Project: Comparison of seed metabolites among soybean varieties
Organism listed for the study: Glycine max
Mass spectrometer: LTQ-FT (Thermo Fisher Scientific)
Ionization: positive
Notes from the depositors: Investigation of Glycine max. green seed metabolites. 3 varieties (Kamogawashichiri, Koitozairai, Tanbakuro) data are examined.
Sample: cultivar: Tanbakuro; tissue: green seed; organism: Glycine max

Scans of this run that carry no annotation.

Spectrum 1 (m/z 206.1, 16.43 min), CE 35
Peak m/z,I(rel) %
188.1,100
189.1,12

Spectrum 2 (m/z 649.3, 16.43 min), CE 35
Peak m/z,I(rel) %
188.1,28
205.1,80
299.3,2
316.2,6
322.4,2
323.2,2
326.2,6
341.1,3
342.3,3
358.2,100
359.2,25
478.3,15
479.3,3
630.3,3

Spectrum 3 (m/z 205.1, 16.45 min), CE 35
Peak m/z,I(rel) %
188.1,100
189.2,9

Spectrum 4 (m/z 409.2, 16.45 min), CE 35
Peak m/z,I(rel) %
146.2,3
188.1,35
205.1,100

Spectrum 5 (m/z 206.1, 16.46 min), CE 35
Peak m/z,I(rel) %
188.1,100
189.1,12

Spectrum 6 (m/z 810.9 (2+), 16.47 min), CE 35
Peak m/z,I(rel) %
665.9,7
666.7,12
680.0,48
681.0,8
722.4,7
723.1,8
736.6,100
737.7,19
788.2,11
793.1,5
1065.5,6
1164.6,15
1165.7,10
1221.6,5

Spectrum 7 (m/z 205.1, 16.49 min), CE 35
Peak m/z,I(rel) %
188.1,100
189.1,10

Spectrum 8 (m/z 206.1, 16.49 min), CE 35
Peak m/z,I(rel) %
188.1,100
189.2,12

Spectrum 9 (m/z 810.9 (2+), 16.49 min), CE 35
Peak m/z,I(rel) %
666.1,37
680.1,93
681.0,23
722.4,15
723.1,17
736.4,100
737.1,89
787.9,18
788.7,18
793.2,15
1065.5,13
1164.6,32
1165.6,16
1221.6,13

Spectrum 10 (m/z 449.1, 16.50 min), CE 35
Peak m/z,I(rel) %
287.1,100
288.1,14

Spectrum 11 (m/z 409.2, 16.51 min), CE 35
Peak m/z,I(rel) %
146.2,3
188.2,25
205.1,100
206.2,3
341.9,3
391.1,3

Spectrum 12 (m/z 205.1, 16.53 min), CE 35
Peak m/z,I(rel) %
188.1,100
189.1,9

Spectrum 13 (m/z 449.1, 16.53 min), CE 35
Peak m/z,I(rel) %
287.2,100
288.1,15

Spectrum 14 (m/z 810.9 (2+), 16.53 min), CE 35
Peak m/z,I(rel) %
665.9,9
666.6,8
680.1,53
681.1,10
722.6,17
727.7,7
736.7,100
737.6,17
788.1,17
793.3,6
1065.6,8
1164.5,18
1165.6,11
1221.6,9

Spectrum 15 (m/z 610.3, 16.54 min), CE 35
Peak m/z,I(rel) %
195.1,20
236.2,8
343.2,24
365.3,9
368.2,10
397.2,100
398.2,25
436.2,13
448.3,91
449.4,19
472.2,12
481.2,7
577.4,23
578.4,7

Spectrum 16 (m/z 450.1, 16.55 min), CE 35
Peak m/z,I(rel) %
287.1,100
288.1,17
289.2,2

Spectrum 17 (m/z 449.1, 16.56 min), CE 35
Peak m/z,I(rel) %
287.2,100
288.2,14

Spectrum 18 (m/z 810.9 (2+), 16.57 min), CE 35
Peak m/z,I(rel) %
666.1,26
679.8,41
680.6,42
722.4,12
723.1,11
736.6,100
737.6,19
788.1,16
1065.5,10
1066.5,7
1164.6,25
1165.7,14
1221.5,10
1222.6,7

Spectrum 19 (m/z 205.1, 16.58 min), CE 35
Peak m/z,I(rel) %
188.1,100
189.1,10

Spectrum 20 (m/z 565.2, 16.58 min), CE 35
Peak m/z,I(rel) %
307.1,2
433.1,100

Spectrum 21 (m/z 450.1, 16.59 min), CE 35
Peak m/z,I(rel) %
287.1,100
288.1,16
289.2,2

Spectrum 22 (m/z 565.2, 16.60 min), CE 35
Peak m/z,I(rel) %
433.1,100

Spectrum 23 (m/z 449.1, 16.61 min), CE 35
Peak m/z,I(rel) %
287.1,100
288.2,14

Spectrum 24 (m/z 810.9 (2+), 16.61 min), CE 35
Peak m/z,I(rel) %
666.1,11
680.1,58
681.0,11
722.7,12
727.8,5
736.6,100
737.6,16
788.2,13
793.4,9
1065.5,8
1164.6,20
1165.6,11
1221.6,9
1222.6,6

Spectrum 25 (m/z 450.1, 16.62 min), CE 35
Peak m/z,I(rel) %
287.1,100
288.2,17
289.3,3

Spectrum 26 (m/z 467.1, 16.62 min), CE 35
Peak m/z,I(rel) %
151.1,3
155.1,2
277.1,5
287.1,14
289.2,8
303.1,13
305.1,100
306.1,8
329.2,6
371.0,3
413.1,2
431.3,6
449.2,9
450.1,2

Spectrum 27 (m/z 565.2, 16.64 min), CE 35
Peak m/z,I(rel) %
433.1,100

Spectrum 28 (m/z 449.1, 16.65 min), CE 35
Peak m/z,I(rel) %
287.1,100
288.2,12

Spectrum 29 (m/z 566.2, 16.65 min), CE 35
Peak m/z,I(rel) %
433.1,100
434.2,18

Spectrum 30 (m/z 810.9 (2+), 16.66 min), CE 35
Peak m/z,I(rel) %
666.0,10
666.6,11
680.1,66
681.2,10
722.5,10
723.1,12
727.7,10
736.6,100
737.6,22
788.1,15
793.3,10
1164.6,22
1165.6,13
1221.6,11

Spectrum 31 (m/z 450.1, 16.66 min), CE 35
Peak m/z,I(rel) %
287.1,100
288.1,14
289.2,2

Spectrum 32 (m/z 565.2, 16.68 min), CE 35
Peak m/z,I(rel) %
307.1,2
433.1,100

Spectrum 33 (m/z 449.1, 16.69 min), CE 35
Peak m/z,I(rel) %
287.1,100
288.2,15

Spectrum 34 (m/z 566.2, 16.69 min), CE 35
Peak m/z,I(rel) %
433.1,100
434.2,14

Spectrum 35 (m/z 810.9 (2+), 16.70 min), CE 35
Peak m/z,I(rel) %
665.8,11
666.6,9
679.9,48
680.5,39
722.4,10
723.0,11
736.7,100
737.6,23
788.2,18
793.8,8
1065.6,9
1164.6,23
1165.6,12
1221.6,10

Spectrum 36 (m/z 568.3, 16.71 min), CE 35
Peak m/z,I(rel) %
191.2,13
209.2,8
227.1,100
228.2,16
388.9,3
433.1,7
434.1,6
435.1,18
436.3,8
486.3,2
541.3,3

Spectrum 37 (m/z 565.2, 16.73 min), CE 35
Peak m/z,I(rel) %
289.1,2
433.1,100

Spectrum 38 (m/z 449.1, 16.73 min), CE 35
Peak m/z,I(rel) %
287.1,100
288.2,15

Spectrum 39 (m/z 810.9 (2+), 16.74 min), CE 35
Peak m/z,I(rel) %
666.1,24
680.1,100
681.0,17
722.3,18
723.0,16
727.7,13
736.4,95
737.2,100
788.3,30
793.2,14
1065.6,20
1164.6,35
1165.6,15
1221.6,13

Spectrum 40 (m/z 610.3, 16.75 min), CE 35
Peak m/z,I(rel) %
195.2,17
236.3,7
365.3,12
366.3,5
368.3,10
395.3,5
396.6,9
397.3,93
398.3,20
436.2,14
448.3,100
449.3,23
577.3,23
578.4,8

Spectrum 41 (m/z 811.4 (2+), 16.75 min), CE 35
Peak m/z,I(rel) %
666.2,30
680.1,92
681.0,21
722.6,23
736.3,100
737.1,97
738.1,12
788.1,26
793.3,17
1065.6,17
1164.7,33
1165.7,20
1221.6,17
1222.6,12

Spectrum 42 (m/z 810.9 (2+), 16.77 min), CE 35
Peak m/z,I(rel) %
666.1,13
680.1,58
681.1,13
722.6,16
727.7,6
736.6,100
737.6,18
788.1,14
994.5,6
1065.5,9
1164.6,18
1165.6,11
1221.7,9
1222.5,5

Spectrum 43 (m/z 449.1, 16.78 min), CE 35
Peak m/z,I(rel) %
287.1,100
288.1,16

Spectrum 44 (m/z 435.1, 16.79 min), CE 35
Peak m/z,I(rel) %
297.1,9
389.2,45
390.2,8
407.1,5
417.0,100
418.1,14

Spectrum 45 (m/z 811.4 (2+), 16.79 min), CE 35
Peak m/z,I(rel) %
666.1,20
680.1,67
681.1,10
722.6,14
728.0,6
736.6,100
737.6,22
788.1,19
793.3,11
1065.5,8
1164.6,20
1165.7,10
1221.5,7
1222.6,7

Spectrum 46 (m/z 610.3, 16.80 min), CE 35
Peak m/z,I(rel) %
195.1,15
236.3,7
365.3,9
366.2,4
368.1,11
369.2,4
395.4,5
397.2,100
398.3,20
436.3,12
448.2,78
449.3,22
577.3,18
578.3,8

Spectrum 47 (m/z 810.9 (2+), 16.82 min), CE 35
Peak m/z,I(rel) %
665.8,10
666.6,9
679.9,31
680.6,39
722.5,11
723.2,9
736.6,100
737.6,20
788.2,14
793.2,8
1164.6,21
1165.6,9
1221.6,8
1222.7,6

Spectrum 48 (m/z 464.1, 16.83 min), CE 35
Peak m/z,I(rel) %
181.2,14
199.2,58
223.1,15
230.8,23
248.1,10
249.1,25
266.2,10
289.1,48
392.9,73
411.1,37
428.4,19
429.1,100
430.0,14
446.6,56

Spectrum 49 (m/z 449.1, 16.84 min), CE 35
Peak m/z,I(rel) %
287.1,100
288.3,14

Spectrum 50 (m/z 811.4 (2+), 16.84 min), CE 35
Peak m/z,I(rel) %
666.2,14
680.1,56
681.1,14
722.7,11
727.9,7
736.6,100
737.6,17
788.2,18
793.2,7
1065.4,6
1164.7,17
1165.6,10
1221.6,6
1222.6,5

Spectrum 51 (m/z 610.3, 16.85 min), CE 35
Peak m/z,I(rel) %
195.1,17
236.1,7
365.3,12
368.3,11
395.3,3
397.2,100
398.3,25
436.2,10
448.3,90
449.3,21
450.3,4
577.3,23
578.4,7
592.3,3

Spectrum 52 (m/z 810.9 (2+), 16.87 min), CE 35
Peak m/z,I(rel) %
665.8,13
666.7,8
679.8,35
680.6,29
722.4,10
723.2,6
736.6,100
737.6,20
788.1,14
793.7,7
1065.6,8
1164.7,18
1165.6,8
1221.6,10

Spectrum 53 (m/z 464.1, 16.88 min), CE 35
Peak m/z,I(rel) %
181.1,9
199.1,56
223.2,15
230.9,27
248.4,11
249.1,18
289.1,47
392.9,66
410.8,37
428.2,9
429.0,100
430.0,13
446.1,10
446.7,37

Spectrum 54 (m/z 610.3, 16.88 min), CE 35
Peak m/z,I(rel) %
195.2,15
236.2,8
365.2,12
368.2,11
396.4,7
397.3,94
398.3,24
399.4,5
436.3,13
448.3,100
449.3,27
450.3,5
577.3,26
578.4,8

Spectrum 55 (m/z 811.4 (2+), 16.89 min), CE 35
Peak m/z,I(rel) %
666.1,16
680.1,57
681.0,10
722.7,15
728.0,7
736.7,100
737.6,15
787.8,9
788.6,8
793.5,6
1065.5,7
1164.6,16
1165.5,8
1221.6,7

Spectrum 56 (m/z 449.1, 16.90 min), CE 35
Peak m/z,I(rel) %
287.1,100
288.2,14

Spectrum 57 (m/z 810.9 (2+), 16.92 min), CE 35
Peak m/z,I(rel) %
666.1,17
667.2,6
680.1,60
681.0,14
722.6,18
727.7,8
736.6,100
737.6,19
788.2,15
794.2,6
1065.5,6
1164.6,20
1165.7,11
1221.6,9

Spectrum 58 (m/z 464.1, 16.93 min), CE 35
Peak m/z,I(rel) %
181.2,12
199.2,53
223.2,13
231.0,16
248.1,11
249.0,18
266.1,10
289.0,42
392.9,58
411.0,29
429.0,100
430.0,13
446.3,17
446.9,24

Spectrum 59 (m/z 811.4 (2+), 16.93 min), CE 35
Peak m/z,I(rel) %
665.9,8
666.5,8
680.1,58
681.1,14
722.6,14
727.6,6
736.6,100
737.6,29
788.1,15
793.6,6
1065.5,8
1164.6,20
1165.6,10
1221.6,8

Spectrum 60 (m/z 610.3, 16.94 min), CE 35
Peak m/z,I(rel) %
195.2,16
236.2,8
365.3,11
366.3,4
368.3,9
396.5,9
397.3,100
398.3,27
436.3,13
437.4,4
448.2,95
449.2,24
577.4,24
578.4,10

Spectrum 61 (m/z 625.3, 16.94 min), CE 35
Peak m/z,I(rel) %
195.3,3
363.4,5
381.3,12
395.3,17
396.4,7
411.4,5
413.3,52
414.3,12
450.4,4
593.3,16
594.4,6
607.3,100
608.3,30
609.6,4

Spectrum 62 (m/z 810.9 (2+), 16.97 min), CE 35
Peak m/z,I(rel) %
665.8,8
666.5,9
680.1,52
680.9,10
722.6,15
736.6,100
737.7,21
788.2,19
1065.5,7
1066.5,7
1164.6,18
1165.6,11
1221.6,8
1222.6,7

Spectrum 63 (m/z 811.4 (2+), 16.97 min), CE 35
Peak m/z,I(rel) %
666.1,31
679.8,43
680.4,44
681.2,15
722.4,15
723.1,15
736.4,97
737.0,100
787.9,17
788.6,19
793.4,12
1065.6,13
1164.6,30
1165.6,18

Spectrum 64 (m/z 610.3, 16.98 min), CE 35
Peak m/z,I(rel) %
195.0,17
236.2,11
365.3,14
366.3,4
368.3,12
396.6,12
397.3,100
398.3,23
434.3,5
436.3,15
448.2,97
449.3,31
577.3,23
578.3,7

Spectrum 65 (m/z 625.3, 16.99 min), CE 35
Peak m/z,I(rel) %
195.1,5
322.2,6
363.6,4
381.3,10
395.4,17
396.3,5
411.3,9
412.6,7
413.3,61
414.2,15
593.4,11
594.3,7
607.3,100
608.4,41

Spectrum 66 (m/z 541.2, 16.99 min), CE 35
Peak m/z,I(rel) %
168.1,5
186.2,11
204.0,100
205.2,5
338.2,5
453.5,2
482.1,4
491.5,20
497.8,3
509.8,8
524.8,2
525.7,4

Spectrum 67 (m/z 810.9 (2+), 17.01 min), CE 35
Peak m/z,I(rel) %
666.1,14
679.9,37
680.7,25
722.7,13
727.7,5
736.6,100
737.7,20
788.2,20
793.2,7
1065.5,9
1066.6,5
1164.6,18
1165.6,11
1221.7,10

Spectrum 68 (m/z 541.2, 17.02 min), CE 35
Peak m/z,I(rel) %
168.1,4
186.1,11
204.1,100
205.0,4
338.2,3
456.2,2
474.8,2
491.4,11
492.0,5
498.2,9
499.2,2
509.8,10
525.8,4

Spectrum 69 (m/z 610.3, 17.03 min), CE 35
Peak m/z,I(rel) %
195.2,15
236.3,8
365.3,13
366.3,6
368.2,11
396.6,11
397.3,92
398.3,24
436.2,10
448.3,100
449.3,26
577.3,22
578.3,8
592.4,5

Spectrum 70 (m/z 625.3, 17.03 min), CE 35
Peak m/z,I(rel) %
381.4,12
382.3,4
395.3,13
396.3,3
411.4,10
413.3,44
414.4,6
448.2,3
575.2,3
593.2,20
594.3,9
607.3,100
608.3,41
609.3,4

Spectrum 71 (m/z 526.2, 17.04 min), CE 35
Peak m/z,I(rel) %
158.1,4
176.1,7
193.1,26
194.1,4
360.1,4
361.2,11
362.2,4
379.1,8
380.3,2
397.1,100
398.2,19
437.1,16
438.2,2
508.2,3

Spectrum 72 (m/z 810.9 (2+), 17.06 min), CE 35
Peak m/z,I(rel) %
666.1,14
680.1,62
681.2,14
722.7,13
736.6,100
737.6,18
788.1,17
793.7,13
1065.6,13
1066.6,6
1164.6,22
1165.6,11
1221.6,9
1222.6,7

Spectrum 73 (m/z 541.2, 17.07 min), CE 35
Peak m/z,I(rel) %
168.1,6
186.2,13
204.2,100
205.1,3
405.1,4
456.2,7
483.8,3
491.5,31
492.2,4
498.3,5
509.9,21
522.5,5
524.9,3
525.7,18

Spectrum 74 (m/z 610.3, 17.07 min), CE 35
Peak m/z,I(rel) %
195.3,19
236.3,8
365.2,14
368.4,12
395.2,6
396.5,11
397.3,100
398.3,22
434.2,7
436.2,16
448.3,99
449.3,25
577.3,24
578.3,8

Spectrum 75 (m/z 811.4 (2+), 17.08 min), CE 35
Peak m/z,I(rel) %
666.1,13
680.1,56
681.1,10
722.7,16
727.9,8
736.7,100
737.6,15
788.2,13
793.3,7
994.5,6
1065.5,7
1164.5,16
1165.6,13
1221.6,7

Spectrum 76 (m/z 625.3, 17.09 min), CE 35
Peak m/z,I(rel) %
321.2,3
363.3,6
368.5,3
381.3,11
382.4,4
395.3,9
396.3,7
411.3,7
413.3,48
414.4,8
593.3,12
594.3,7
607.3,100
608.3,33

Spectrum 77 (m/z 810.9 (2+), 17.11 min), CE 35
Peak m/z,I(rel) %
666.1,16
680.1,59
681.0,11
722.5,12
723.2,7
736.7,100
737.6,24
787.8,9
788.6,13
1065.5,8
1164.6,22
1165.6,12
1221.7,9
1222.5,6

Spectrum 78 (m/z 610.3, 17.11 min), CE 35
Peak m/z,I(rel) %
195.2,20
236.1,10
365.2,14
366.2,5
368.2,12
395.5,5
396.6,11
397.3,100
398.3,27
436.2,14
448.3,97
449.3,22
577.4,24
578.4,9

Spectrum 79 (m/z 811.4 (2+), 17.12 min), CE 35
Peak m/z,I(rel) %
666.0,28
680.1,86
681.1,20
722.6,27
736.4,87
737.1,100
787.9,13
788.7,11
793.7,11
1065.6,12
1164.6,30
1165.6,17
1221.6,15
1222.6,10

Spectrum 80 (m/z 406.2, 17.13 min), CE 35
Peak m/z,I(rel) %
131.2,5
191.3,6
209.2,100
210.3,2
370.1,3
388.0,7

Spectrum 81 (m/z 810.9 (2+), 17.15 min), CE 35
Peak m/z,I(rel) %
666.1,26
680.1,97
681.0,12
722.6,20
727.8,10
736.4,100
737.1,93
738.1,11
788.2,34
793.1,9
1065.6,16
1164.6,31
1165.7,16
1221.7,15

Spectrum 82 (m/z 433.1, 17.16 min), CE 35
Peak m/z,I(rel) %
127.1,100
128.1,3
145.0,5
163.1,6
209.2,2
271.0,4
289.0,10
307.0,6
411.4,2
415.2,5

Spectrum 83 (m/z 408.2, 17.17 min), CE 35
Peak m/z,I(rel) %
133.3,4
175.3,2
193.1,67
209.1,17
210.1,25
211.1,13
260.3,3
286.2,2
354.7,4
365.3,4
371.5,6
372.7,100
390.1,12
391.1,14

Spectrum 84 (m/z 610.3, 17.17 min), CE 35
Peak m/z,I(rel) %
195.2,15
236.2,10
365.4,14
368.2,12
395.3,6
396.5,8
397.3,100
398.3,24
436.3,12
448.3,97
449.3,23
450.3,5
577.3,22
578.4,7

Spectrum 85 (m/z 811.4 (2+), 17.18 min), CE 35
Peak m/z,I(rel) %
666.1,18
680.1,91
681.1,13
722.6,31
728.0,10
736.4,100
737.2,94
788.2,24
789.1,8
793.3,14
1065.6,11
1164.6,29
1165.6,19
1221.5,11

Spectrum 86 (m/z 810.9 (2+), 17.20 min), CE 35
Peak m/z,I(rel) %
666.1,22
680.1,84
681.1,24
722.6,26
727.7,8
736.3,100
737.2,85
788.1,21
793.6,14
1065.6,12
1164.5,26
1165.6,19
1221.5,14
1222.6,9

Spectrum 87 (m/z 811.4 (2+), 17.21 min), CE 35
Peak m/z,I(rel) %
666.2,31
680.1,100
681.0,24
722.7,23
736.4,79
737.1,91
738.2,11
787.9,11
788.6,16
793.2,11
1065.4,13
1164.7,28
1165.6,20
1221.6,13

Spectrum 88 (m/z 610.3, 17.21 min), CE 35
Peak m/z,I(rel) %
195.2,15
236.1,9
365.3,10
366.2,4
368.2,9
395.4,4
396.5,10
397.3,100
398.3,24
436.2,12
448.2,88
449.2,23
577.3,26
578.5,9

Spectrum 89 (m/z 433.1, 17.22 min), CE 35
Peak m/z,I(rel) %
127.0,100
128.2,5
145.1,6
163.0,5
225.2,3
249.2,3
271.0,5
289.0,6
307.2,5
363.2,7
381.1,15
399.2,4
410.7,4
416.4,10

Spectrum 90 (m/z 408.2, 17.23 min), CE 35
Peak m/z,I(rel) %
133.2,9
175.2,8
193.1,98
209.3,23
210.2,34
211.1,32
364.3,17
365.3,8
372.0,46
372.7,100
389.2,18
390.2,23
390.9,54
395.2,7

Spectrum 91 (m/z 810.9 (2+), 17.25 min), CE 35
Peak m/z,I(rel) %
666.1,29
679.8,60
680.6,53
722.3,18
723.0,18
727.8,15
736.4,100
737.1,90
738.0,12
788.1,34
793.2,13
1164.6,35
1165.6,19
1221.7,14
